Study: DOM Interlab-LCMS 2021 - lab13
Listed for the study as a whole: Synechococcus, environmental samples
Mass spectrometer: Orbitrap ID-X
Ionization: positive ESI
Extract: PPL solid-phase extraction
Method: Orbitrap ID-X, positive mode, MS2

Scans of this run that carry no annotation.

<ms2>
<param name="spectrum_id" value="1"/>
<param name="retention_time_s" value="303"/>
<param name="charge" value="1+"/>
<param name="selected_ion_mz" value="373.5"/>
<MZ>72.2 86.2 122.1 136.2 142.2 176.3 263.4 281.4 295.4 321.5 339.4 339.5 341.5 355.5 356.5 357.5 373.5 373.6</MZ>
<I>16.2 16.5 16.6 19.0 43.9 25.8 18.9 70.8 51.5 16.8 26.6 18.6 55.3 100.0 18.0 16.2 41.9 39.4</I>
</ms2>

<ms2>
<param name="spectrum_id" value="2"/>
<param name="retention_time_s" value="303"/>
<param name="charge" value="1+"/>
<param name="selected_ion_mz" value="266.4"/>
<MZ>97.2 129.2 139.2 188.3 195.3 199.3 206.3 206.3 216.3 234.3 234.3 248.4 266.4 266.4 266.4 266.5</MZ>
<I>3.8 6.7 4.4 3.6 61.3 2.7 3.4 4.6 3.5 4.6 9.0 46.0 8.5 100.0 12.5 7.6</I>
</ms2>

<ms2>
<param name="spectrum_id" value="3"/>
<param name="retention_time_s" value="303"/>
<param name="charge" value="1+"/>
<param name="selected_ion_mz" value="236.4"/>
<MZ>81.2 105.2 107.2 123.2 151.2 164.3 164.3 173.5 178.3 178.3 179.2 179.2 197.3 206.2 206.3 206.3 220.3 220.4</MZ>
<I>78.1 37.5 28.8 100.0 25.2 43.7 50.8 29.3 58.7 55.1 15.1 42.2 45.7 21.4 42.4 95.5 27.8 28.1</I>
</ms2>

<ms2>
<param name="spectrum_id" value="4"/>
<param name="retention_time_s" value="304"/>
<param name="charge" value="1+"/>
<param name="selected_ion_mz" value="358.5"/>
<MZ>86.2 98.2 116.2 126.2 138.2 144.2 168.2 173.5 176.3 184.3 186.3 202.3 211.4 229.4 307.4 325.5</MZ>
<I>32.0 18.7 24.0 17.3 100.0 30.1 22.6 14.0 39.4 44.3 19.2 50.0 20.9 35.8 16.2 22.9</I>
</ms2>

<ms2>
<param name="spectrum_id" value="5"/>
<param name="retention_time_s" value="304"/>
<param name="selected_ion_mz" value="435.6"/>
<MZ>99.1 213.3 357.5 385.5 399.5 400.5 403.5 404.5 404.6 417.5 417.6 418.6 418.6 419.6 435.6 435.6 435.6 435.7</MZ>
<I>6.2 4.5 6.6 6.2 5.8 8.1 16.6 8.8 6.1 7.0 22.7 23.1 6.3 10.6 16.7 100.0 77.2 10.4</I>
</ms2>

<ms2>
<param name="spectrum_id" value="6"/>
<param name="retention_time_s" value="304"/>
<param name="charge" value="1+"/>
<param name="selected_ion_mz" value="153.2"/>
<MZ>55.1 55.1 67.1 71.1 79.1 83.1 83.2 91.1 93.2 95.1 107.2 109.2 111.2 117.2 125.2 135.2 153.2</MZ>
<I>15.6 10.6 25.7 9.6 34.4 6.8 14.2 16.9 100.0 51.6 63.3 8.1 20.0 8.8 7.4 96.5 65.0</I>
</ms2>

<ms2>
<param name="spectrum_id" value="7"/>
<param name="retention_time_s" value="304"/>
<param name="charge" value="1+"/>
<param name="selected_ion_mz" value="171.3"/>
<MZ>55.1 55.1 67.1 71.1 79.1 83.1 83.2 91.1 93.2 95.1 107.2 109.2 111.2 117.2 125.2 135.2 153.2</MZ>
<I>13.6 15.3 15.5 8.3 29.1 7.5 30.5 12.4 87.3 42.3 58.6 5.7 35.7 8.4 9.0 100.0 83.9</I>
</ms2>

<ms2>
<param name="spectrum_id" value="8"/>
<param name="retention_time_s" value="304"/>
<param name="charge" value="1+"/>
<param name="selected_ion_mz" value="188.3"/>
<MZ>79.1 83.2 93.2 95.1 107.2 111.2 135.2 153.2 171.3</MZ>
<I>8.4 7.7 33.2 12.2 23.4 12.0 56.9 100.0 39.7</I>
</ms2>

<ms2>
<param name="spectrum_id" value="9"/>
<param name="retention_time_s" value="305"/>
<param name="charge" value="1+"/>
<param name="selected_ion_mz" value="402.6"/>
<MZ>87.1 89.1 103.1 131.2 133.2 147.2 175.3 177.3 191.3 235.4 339.5 349.5 367.5 385.6 386.6 402.6 402.6</MZ>
<I>30.9 63.0 100.0 14.0 49.9 11.4 7.9 16.2 7.3 8.3 7.3 7.1 11.0 51.5 8.6 14.7 17.2</I>
</ms2>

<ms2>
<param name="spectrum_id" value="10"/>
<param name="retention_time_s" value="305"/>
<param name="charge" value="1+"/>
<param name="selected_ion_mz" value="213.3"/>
<MZ>71.1 91.1 93.2 95.1 97.2 99.1 105.2 107.2 117.2 131.2 135.2 149.2 159.2 177.3 195.3 213.3</MZ>
<I>24.2 53.2 12.3 37.1 5.4 100.0 5.0 6.3 4.9 18.7 23.8 26.7 7.6 52.1 28.2 7.3</I>
</ms2>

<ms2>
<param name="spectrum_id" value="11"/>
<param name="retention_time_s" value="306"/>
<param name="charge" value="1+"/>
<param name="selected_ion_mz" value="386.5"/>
<MZ>189.2 291.4 291.4 305.4 305.4 319.4 323.4 333.4 333.5 351.5 351.5 354.5 369.5 369.5 386.5 386.6 386.6 386.6</MZ>
<I>14.6 34.1 27.9 32.9 30.8 20.2 36.4 25.2 46.5 68.0 71.2 24.7 54.9 35.1 37.5 28.5 100.0 34.7</I>
</ms2>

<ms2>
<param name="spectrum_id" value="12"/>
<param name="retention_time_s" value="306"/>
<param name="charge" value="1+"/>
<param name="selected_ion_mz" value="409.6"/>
<MZ>173.5 317.4 331.5 349.5 359.5 374.5 377.5 377.5 391.5 391.6 392.5 392.6 393.5 409.6 409.6 409.6</MZ>
<I>14.1 9.7 11.5 13.0 14.5 10.5 40.7 10.1 26.5 12.5 19.6 11.6 12.8 87.2 100.0 22.0</I>
</ms2>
